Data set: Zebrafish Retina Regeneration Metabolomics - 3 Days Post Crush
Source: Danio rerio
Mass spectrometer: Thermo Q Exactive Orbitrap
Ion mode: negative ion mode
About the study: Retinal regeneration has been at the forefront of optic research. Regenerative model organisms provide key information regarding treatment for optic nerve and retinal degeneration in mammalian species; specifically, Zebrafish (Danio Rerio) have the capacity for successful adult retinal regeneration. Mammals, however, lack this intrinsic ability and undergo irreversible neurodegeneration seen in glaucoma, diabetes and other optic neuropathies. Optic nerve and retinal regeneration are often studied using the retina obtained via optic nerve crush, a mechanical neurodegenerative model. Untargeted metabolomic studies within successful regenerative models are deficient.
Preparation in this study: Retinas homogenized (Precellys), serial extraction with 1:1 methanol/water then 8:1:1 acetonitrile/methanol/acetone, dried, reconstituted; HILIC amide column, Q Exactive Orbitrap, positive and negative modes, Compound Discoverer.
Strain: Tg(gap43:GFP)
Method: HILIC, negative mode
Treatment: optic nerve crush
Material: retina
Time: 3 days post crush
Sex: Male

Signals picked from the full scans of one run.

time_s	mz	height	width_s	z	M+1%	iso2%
611	95.024	1.5e5	286	-	-	-
615	104.024	2.4e5	13	-	-	-
616	107.024	2.8e5	232	-	-	-
617	101.023	2.7e5	7	-	-	-
618	221.958	9.4e4	174	-	-	-
619	136.107	7.4e5	14	-	-	-
619	140.011	4.1e5	4	-	-	-
620	97.040	4.9e5	31	-	-	-
622	119.024	1.1e5	273	-	-	-
625	108.019	1.1e5	221	-	-	-
625	134.035	8.7e4	168	-	-	-
625	177.968	7.5e4	126	-	-	-
626	242.080	8.1e5	126	-	-	-
626	168.043	3.9e5	118	-	-	-
627	101.023	2.7e5	5	-	-	-
629	83.024	1.4e5	207	-	-	-
633	104.024	2.3e5	13	-	-	-
634	317.977	3.1e5	129	-	-	-
634	101.023	2.9e5	14	-	-	-
636	141.014	1.2e5	16	-	-	-
639	97.040	4.8e5	24	-	-	-
639	91.029	3.2e5	28	-	-	-
642	232.976	1.4e5	117	-	-	-
643	91.029	3.2e5	16	-	-	-
646	393.964	9.2e4	85	-	-	-
647	101.023	2.9e5	43	-	-	-
648	381.010	1.1e5	82	-	-	-
648	243.084	7.7e4	86	-	-	-
648	120.056	6.7e4	253	-	-	-
650	107.024	3.1e5	26	-	-	-
651	123.055	6.7e4	245	-	-	-
654	316.980	1.6e5	172	-	-	-
655	305.024	1.0e5	88	-	-	-
656	130.040	1.3e5	231	-	-	-
656	68.013	1.2e5	206	-	-	-
657	109.040	3.6e5	315	1	6	-
657	121.040	3.0e5	211	-	-	-
657	107.024	2.8e5	24	-	-	-
657	101.980	8.0e4	61	-	-	-
658	104.024	2.6e5	25	-	-	-
658	148.051	6.9e4	226	-	-	-
659	146.965	9.9e5	57	-	-	-
659	136.107	6.8e5	21	-	-	-
659	91.029	3.2e5	19	-	-	-
659	106.040	1.1e5	225	-	-	-
660	223.020	3.3e5	181	-	-	-
661	97.040	5.0e5	36	-	-	-
662	104.024	2.0e5	6	-	-	-
663	435.948	7.1e4	83	-	-	-
666	236.953	3.7e5	139	-	-	-
667	136.107	6.1e5	7	-	-	-
667	271.941	4.0e5	203	-	-	-
669	104.024	1.9e5	15	-	-	-
669	116.930	1.2e5	7	-	-	-
671	99.925	1.3e5	12	-	-	-
672	288.900	1.5e5	45	-	-	-
672	353.944	1.2e5	96	-	-	-
672	396.932	8.3e4	40	-	-	-
673	136.107	6.3e5	12	-	-	-
673	529.464	3.7e5	8	1	42	9
674	156.998	1.7e5	97	-	-	-
676	371.901	1.1e5	32	-	-	-
679	99.925	1.7e5	7	-	-	-
679	348.867	9.3e4	35	-	-	-
680	368.872	1.6e5	37	-	-	-
680	291.894	7.6e4	44	-	-	-
681	289.897	2.7e5	103	-	-	-
681	274.881	1.4e5	42	-	-	-
682	350.861	4.5e5	27	1	26	-
682	428.839	7.6e4	17	1	41	-
684	116.926	7.0e5	13	-	-	-
684	129.055	3.5e5	30	-	-	-
685	99.925	2.2e5	6	-	-	-
685	349.864	1.2e5	35	-	-	-
685	352.859	9.7e4	32	1	25	-
685	430.837	7.4e4	29	-	-	-
686	254.962	2.1e5	84	-	-	-
688	290.894	2.6e5	48	-	-	-
688	375.895	7.0e4	58	-	-	-
691	132.953	7.4e4	19	-	-	-
692	370.870	6.3e5	37	1	25	16
692	470.829	8.9e4	29	1	38	-
693	374.895	2.9e5	49	-	-	-
693	117.932	9.1e4	5	-	-	-
694	129.091	4.1e5	331	-	-	-
694	238.836	1.7e5	35	-	-	-
694	512.840	1.7e5	30	-	-	-
694	332.885	7.6e4	54	-	-	-
694	452.873	6.8e4	39	-	-	-
695	312.900	5.2e5	45	-	-	-
695	434.862	4.2e5	39	1	23	19
695	392.906	2.3e5	51	-	-	-
695	572.807	1.2e5	27	1	34	-
695	494.829	1.1e5	26	-	-	-
696	182.988	5.0e5	15	-	-	-
696	293.892	3.5e5	37	1	12	12
697	99.925	3.9e5	12	-	-	-
697	134.894	3.8e5	14	-	-	-
697	186.103	2.9e5	17	-	-	-
697	334.939	1.7e5	44	-	-	-
